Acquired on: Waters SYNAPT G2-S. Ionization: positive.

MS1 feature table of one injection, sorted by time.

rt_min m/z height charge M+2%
14.41 804.6183 2.3e3 - -
14.48 774.5598 9.8e3 1 -
14.48 523.4695 6.8e3 1 -
14.48 311.2362 6.1e3 - -
14.48 230.2474 4.2e3 - -
14.48 785.4864 4.0e3 - -
14.48 642.5271 3.5e3 - -
14.48 579.5316 2.2e3 - -
14.56 669.4823 6.3e3 - -
14.56 809.4467 6.3e3 - -
14.56 830.5166 6.1e3 - -
14.56 800.5788 5.3e3 - -
14.56 838.5461 5.2e3 - -
14.56 809.5229 4.7e3 - -
14.56 836.5226 4.1e3 - -
14.56 792.5924 3.8e3 - -
14.56 842.5880 3.3e3 - -
14.56 830.6339 3.2e3 - -
14.56 267.2095 2.3e3 - -
14.56 459.3488 1.8e3 - -
14.62 735.5692 4.2e3 - -
14.62 817.5713 3.3e3 - -
14.62 822.6037 2.0e3 - -
14.69 412.2495 9.3e3 - -
14.69 787.4687 6.6e3 - -
14.69 126.0221 3.0e3 - -
14.69 750.6393 2.8e3 - -
14.69 547.2411 2.7e3 - -
14.69 784.2988 2.2e3 - -
14.69 783.0337 2.2e3 - -
14.77 388.2500 8.2e3 - -
14.77 791.5656 8.0e3 - -
14.77 783.9190 4.6e3 - -
14.77 783.9978 4.1e3 - -
14.77 783.9523 3.6e3 - -
14.77 784.3482 3.4e3 - -
14.77 783.1252 2.7e3 - -
14.77 782.9043 2.3e3 - -
14.77 832.3125 1.6e3 - -
14.83 708.5079 9.0e3 - -
14.83 782.7614 6.3e3 1 -
14.83 783.8069 4.6e3 - -
14.83 784.1914 3.1e3 2 -
14.83 784.2764 2.7e3 - -
14.83 801.5817 2.6e3 - -
14.83 783.7217 2.3e3 - -
14.83 103.9558 1.7e3 - -
14.92 830.6165 6.5e3 1 -
14.92 721.5029 5.2e3 - -
14.92 784.2401 4.2e3 - -
14.92 788.4646 3.4e3 - -
14.92 783.2644 1.9e3 - -
14.98 783.5211 9.6e3 1 -
14.98 546.3514 9.4e3 - -
14.98 590.3550 6.6e3 - -
14.98 429.0868 6.2e3 - -
14.98 836.5393 6.1e3 1 -
14.98 371.0998 5.7e3 - -
14.98 341.0168 5.6e3 - -
14.98 704.5725 5.2e3 - -
14.98 445.1185 4.5e3 - -
14.98 784.0160 4.2e3 - -
14.98 207.0321 3.1e3 - -
14.98 677.4728 3.0e3 - -
14.98 848.2692 3.0e3 - -
14.98 698.5890 2.6e3 - -
14.98 782.4454 2.0e3 2 -
14.98 831.6431 1.9e3 - -
15.07 776.4606 6.0e3 - -
15.07 802.4754 5.6e3 1 -
15.07 782.4664 4.5e3 - -
15.07 537.4852 3.7e3 - -
15.07 656.5415 3.5e3 - -
15.07 590.4826 3.2e3 - -
15.07 783.3224 2.8e3 - -
15.07 696.5735 2.8e3 - -
15.07 783.4812 2.7e3 - -
15.07 631.4893 2.5e3 - -
15.13 830.5052 1.0e4 1 -
15.13 483.1765 6.9e3 - -
15.13 573.4855 5.5e3 - -
15.13 670.5569 3.7e3 - -
15.13 787.4567 3.7e3 - -
15.13 784.0465 3.6e3 - -
15.13 622.5448 2.9e3 - -
15.13 608.4934 2.6e3 - -
15.19 133.0860 9.0e3 - -
15.19 788.5407 8.1e3 - -
15.19 551.5005 6.9e3 - -
15.19 549.4849 3.0e3 - -
15.19 808.4783 3.0e3 - -
15.19 684.5737 2.8e3 - -
15.19 810.6992 2.6e3 - -
15.28 785.4480 9.4e3 1 -
15.28 772.5358 9.0e3 - -
15.28 601.5154 9.0e3 - -
15.28 771.5590 8.8e3 - -
15.28 645.4828 4.3e3 - -
15.28 655.3129 4.2e3 - -
15.28 782.4796 4.1e3 - -
15.28 724.5300 3.0e3 - -
15.28 603.5317 2.9e3 - -
15.28 781.4852 2.4e3 - -
15.28 782.4257 1.7e3 - -
15.34 748.5309 8.7e3 - -
15.34 706.5337 8.5e3 - -
15.34 831.4972 6.3e3 - -
15.34 441.2957 4.2e3 - -
15.34 706.6132 3.4e3 - -
15.43 744.4624 1.0e4 - -
15.43 806.5083 9.9e3 1 -
15.43 812.5204 9.1e3 1 -
15.43 701.5546 8.3e3 1 -
15.43 783.4913 7.2e3 1 -
15.43 385.2719 7.1e3 1 -
15.43 619.4667 5.4e3 - -
15.43 124.0873 2.4e3 - -
15.49 639.2863 1.0e4 - -
15.49 463.2192 8.6e3 - -
15.49 465.2344 5.4e3 - -
15.49 810.5394 5.1e3 - -
15.49 747.4891 5.0e3 1 -
15.49 782.0767 2.2e3 - -
15.49 675.5360 2.2e3 - -
15.57 619.2824 9.3e3 1 -
15.57 719.4580 7.9e3 1 -
15.57 441.2374 6.9e3 - -
15.57 317.0623 6.6e3 - -
15.57 390.2656 6.5e3 - -
15.57 725.5537 6.2e3 1 -
15.57 735.4333 5.3e3 - -
15.57 587.2946 5.2e3 - -
15.57 335.0724 4.9e3 - -
15.57 763.4624 3.7e3 - -
15.57 723.5353 3.4e3 - -
15.57 271.2407 2.8e3 - -
15.57 285.3336 2.6e3 - -
15.57 464.3821 2.5e3 - -
15.57 579.2902 2.5e3 - -
15.57 103.9560 1.9e3 - -
15.64 393.2386 8.8e3 - -
15.64 155.0105 8.8e3 - -
15.64 287.2363 8.7e3 - -
15.64 546.3505 7.4e3 - -
15.64 568.2617 6.2e3 - -
15.64 562.3236 3.8e3 - -
15.64 561.2777 2.9e3 - -
15.64 387.2871 2.7e3 - -
15.64 265.2515 2.3e3 - -
15.64 759.1761 2.1e3 - -
15.70 106.0501 9.1e3 - -
15.70 421.2691 5.7e3 - -
15.70 572.2944 4.8e3 - -
15.78 462.2646 2.9e3 - -
15.84 230.8896 4.7e3 - -
15.93 841.4088 1.0e4 - -
15.93 827.9554 9.2e3 - -
15.93 763.3618 7.8e3 - -
15.93 827.9266 6.7e3 - -
15.93 827.3065 6.4e3 - -
15.93 791.6682 5.7e3 3 -
15.93 805.2659 5.7e3 - -
15.93 770.1327 5.4e3 - -
15.93 832.1888 5.1e3 - -
15.93 808.1317 4.3e3 - -
15.99 763.3148 9.8e3 - -
15.99 839.3559 9.3e3 - -
15.99 814.2039 9.1e3 3 -
15.99 770.3239 8.7e3 - -
15.99 770.5230 8.1e3 - -
15.99 839.5047 7.6e3 - -
15.99 805.3355 6.8e3 - -
15.99 808.9556 6.7e3 - -
15.99 808.5417 6.6e3 2 -
15.99 799.5747 6.2e3 - -
15.99 763.2777 6.2e3 - -
15.99 827.8845 5.9e3 - -
15.99 799.4266 5.5e3 - -
15.99 824.7958 5.4e3 - -
15.99 841.1986 5.3e3 - -
15.99 848.3100 4.9e3 - -
15.99 763.0945 4.6e3 - -
15.99 828.0016 4.5e3 - -
16.08 839.4442 9.2e3 - -
16.08 808.5896 9.0e3 - -
16.08 808.9355 8.6e3 - -
16.08 839.5545 6.9e3 - -
16.08 814.5334 6.5e3 - -
16.08 763.2324 6.4e3 3 -
16.08 799.4773 6.4e3 - -
16.08 793.5468 4.3e3 - -
16.08 848.3385 3.6e3 - -
16.08 835.1385 3.4e3 - -
16.14 808.8352 7.6e3 - -
16.20 462.2650 3.4e3 - -
16.28 217.8595 2.3e3 - -
16.28 280.0959 2.2e3 - -
16.28 279.8646 1.9e3 - -
16.28 258.8855 1.9e3 - -
16.28 295.8364 1.5e3 - -
16.28 262.8587 1.5e3 - -
16.34 348.0689 1.7e3 - -
16.34 285.8799 1.3e3 - -
16.34 290.8575 1.2e3 1 -
16.34 275.8885 7.4e2 - -
16.34 151.9222 7.1e2 - -
16.42 307.8602 4.4e3 - -
16.42 301.0744 3.1e3 - -
16.42 347.8187 1.9e3 - -
16.42 412.7629 1.1e3 - -
16.42 301.8459 1.1e3 - -
16.42 317.8178 9.6e2 - -
16.42 363.7897 8.0e2 - -
16.42 318.8590 5.8e2 - -
16.48 496.3346 1.1e3 - -
16.48 385.8355 9.4e2 - -
16.48 402.7743 8.2e2 - -
16.48 414.2650 7.4e2 - -
16.48 337.8611 7.3e2 - -
16.48 586.3059 5.6e2 - -
16.48 297.8351 5.4e2 - -
16.48 468.7537 4.5e2 - -
16.48 544.3303 3.2e2 - -
16.56 392.8143 1.8e3 - -
16.56 411.7565 1.3e3 - -
16.56 408.7867 8.6e2 - -
16.56 479.7415 6.8e2 - -
16.56 350.8879 6.1e2 - -
16.56 434.7435 6.0e2 - -
16.56 379.7895 6.0e2 - -
16.56 417.7764 5.4e2 - -
16.56 365.7899 5.1e2 - -
16.56 474.7679 4.8e2 - -
16.56 484.7349 3.4e2 - -
16.56 366.7932 2.9e2 - -
16.62 339.8323 1.1e3 - -
16.62 324.8302 1.0e3 - -
16.62 418.7723 8.0e2 - -
16.62 385.8026 7.8e2 - -
16.62 453.7809 7.5e2 - -
16.62 403.8020 6.8e2 - -
16.62 425.7957 5.7e2 - -
16.62 664.1707 5.7e2 - -
16.62 412.7981 5.6e2 - -
16.62 439.7936 5.5e2 - -
16.62 408.8525 5.2e2 - -
16.62 427.7716 4.9e2 - -
16.62 441.7590 4.3e2 - -
16.62 367.8033 4.3e2 - -
16.62 309.9367 3.9e2 - -
16.67 367.8299 1.7e3 1 -
16.67 334.8228 1.3e3 - -
16.67 347.8144 1.2e3 - -
16.67 419.7791 1.1e3 - -
16.67 357.8429 8.2e2 - -
16.67 483.7227 6.6e2 - -
16.67 330.8469 6.3e2 - -
16.67 305.8620 6.0e2 - -
16.67 407.7867 5.7e2 - -
16.67 457.7714 4.6e2 - -
16.67 447.8056 4.3e2 - -
16.67 496.7113 4.3e2 - -
16.67 387.8044 4.1e2 - -
16.67 397.8280 3.7e2 - -
16.67 456.7653 3.4e2 - -
16.67 467.8173 2.7e2 - -
16.76 402.8068 1.5e3 1 27
16.76 348.8851 9.7e2 - -
16.76 347.8516 7.0e2 - -
16.76 331.8435 6.4e2 - -
16.76 454.7878 6.2e2 - -
16.76 486.7604 6.0e2 - -
16.76 389.7800 5.6e2 - -
16.76 364.8208 5.3e2 - -
16.76 492.7791 4.6e2 - -
16.76 377.8523 3.9e2 - -
16.76 241.8825 3.7e2 - -
16.76 376.8488 3.2e2 - -
16.76 404.7804 3.0e2 - -
16.76 515.7583 2.2e2 - -
16.81 396.7914 1.1e3 - -
16.81 335.8592 8.2e2 - -
16.81 275.8917 6.3e2 - -
16.81 485.7582 4.3e2 - -
16.81 469.7558 4.1e2 - -
16.81 466.7482 3.8e2 - -
16.81 361.8226 3.6e2 - -
16.81 480.7496 3.4e2 - -
16.81 461.7636 3.4e2 - -
16.81 349.7900 3.3e2 - -
16.81 416.7743 3.0e2 - -
16.81 446.7721 2.9e2 - -
16.81 362.9229 2.5e2 - -
16.89 329.8457 1.1e3 - -
16.89 309.8619 7.7e2 - -
16.89 397.7963 6.6e2 - -
16.89 381.8174 5.7e2 - -
16.89 341.8396 5.4e2 - -
16.89 424.7891 5.4e2 - -
16.89 317.8148 4.9e2 - -
16.89 357.8074 4.5e2 - -
16.89 507.7468 3.8e2 - -
16.89 445.8036 3.6e2 - -
16.89 439.7584 3.6e2 - -
16.89 602.7206 3.5e2 - -
16.89 356.8040 3.1e2 - -
16.89 389.8213 3.0e2 - -
16.89 251.9020 2.9e2 - -
16.95 407.8203 1.1e3 - -
16.95 295.8335 7.6e2 - -
16.95 412.7894 7.2e2 - -
16.95 375.8470 7.0e2 - -
16.95 340.8402 5.0e2 - -
16.95 314.8728 5.0e2 - -
16.95 464.7787 4.9e2 - -
16.95 370.8347 4.9e2 - -
16.95 469.7879 4.9e2 - -
16.95 441.2949 4.0e2 - -
16.95 460.7980 3.7e2 - -
16.95 461.7770 3.7e2 - -
16.95 427.7927 3.4e2 - -
16.95 546.7251 3.2e2 - -
17.03 367.8231 8.4e2 - -
17.03 262.8604 6.5e2 - -
17.03 234.8629 4.8e2 - -
17.03 524.7503 3.6e2 - -
17.03 323.8331 3.4e2 - -
17.03 444.7694 3.2e2 - -
17.03 239.8746 2.6e2 - -
17.09 552.7432 7.8e2 1 49
17.09 267.8752 6.1e2 - -
17.09 365.8307 4.6e2 - -
17.09 451.7507 4.3e2 - -
17.09 352.8308 4.3e2 - -
17.09 340.8358 4.1e2 - -
17.09 403.8053 4.0e2 - -
17.09 373.8112 3.6e2 - -
17.09 463.7783 3.2e2 - -
17.09 465.8193 2.3e2 - -
17.09 455.7860 2.1e2 - -
17.15 369.8350 1.3e3 - -
17.15 414.2717 6.3e2 - -
17.15 394.7903 5.5e2 - -
17.15 470.7960 5.2e2 - -
17.15 484.7577 5.0e2 - -
17.15 429.2383 4.8e2 - -
17.15 391.8148 4.3e2 - -
17.15 541.7138 3.4e2 - -
17.15 425.8252 2.9e2 - -
17.15 470.7527 2.6e2 - -
17.23 309.8678 6.1e2 - -
17.23 457.7630 4.3e2 - -
17.23 411.7493 3.9e2 - -
17.23 334.8283 3.5e2 - -
17.23 413.8396 3.3e2 - -
17.23 464.7372 3.2e2 - -
17.23 471.7868 3.1e2 - -
17.23 459.7642 2.6e2 - -
17.23 387.8298 2.6e2 - -
17.28 341.8331 5.1e2 - -
17.28 479.7464 4.9e2 - -
17.28 447.8128 4.8e2 - -
17.28 518.3139 4.3e2 - -
17.28 419.7709 4.1e2 - -
17.28 305.8675 4.0e2 - -
17.28 289.8582 3.8e2 - -
17.28 475.8088 3.5e2 - -
17.28 405.8514 3.5e2 - -
17.28 411.7934 3.3e2 - -
17.28 477.7778 3.3e2 - -
17.28 397.8053 3.3e2 - -
17.36 301.0786 8.1e2 - -
17.36 308.8710 6.1e2 - -
17.36 371.8272 5.6e2 - -
17.36 437.8204 5.5e2 - -
17.36 363.8645 4.6e2 - -
17.36 400.8007 4.1e2 - -
17.36 664.1596 3.8e2 - -
17.36 370.8411 3.4e2 - -
17.36 263.8718 3.3e2 - -
17.36 414.7595 3.2e2 - -
17.36 401.7683 3.1e2 - -
17.36 596.7166 2.5e2 - -
17.36 302.8877 2.0e2 - -
17.36 501.7256 2.0e2 - -
17.42 439.7915 7.1e2 - -
17.42 240.8825 5.7e2 - -
17.42 396.7966 5.4e2 - -
17.42 368.8367 4.7e2 - -
17.42 552.7537 3.7e2 - -
17.42 408.8189 3.5e2 - -
17.42 472.7600 3.0e2 - -
17.42 413.8093 2.5e2 - -
17.50 167.9170 3.3e2 - -
17.50 494.7705 2.4e2 - -
17.50 544.3367 2.3e2 - -
17.56 419.7790 6.7e2 - -
17.56 409.8168 4.7e2 - -
17.56 509.7428 4.2e2 - -
17.56 395.7933 3.5e2 - -
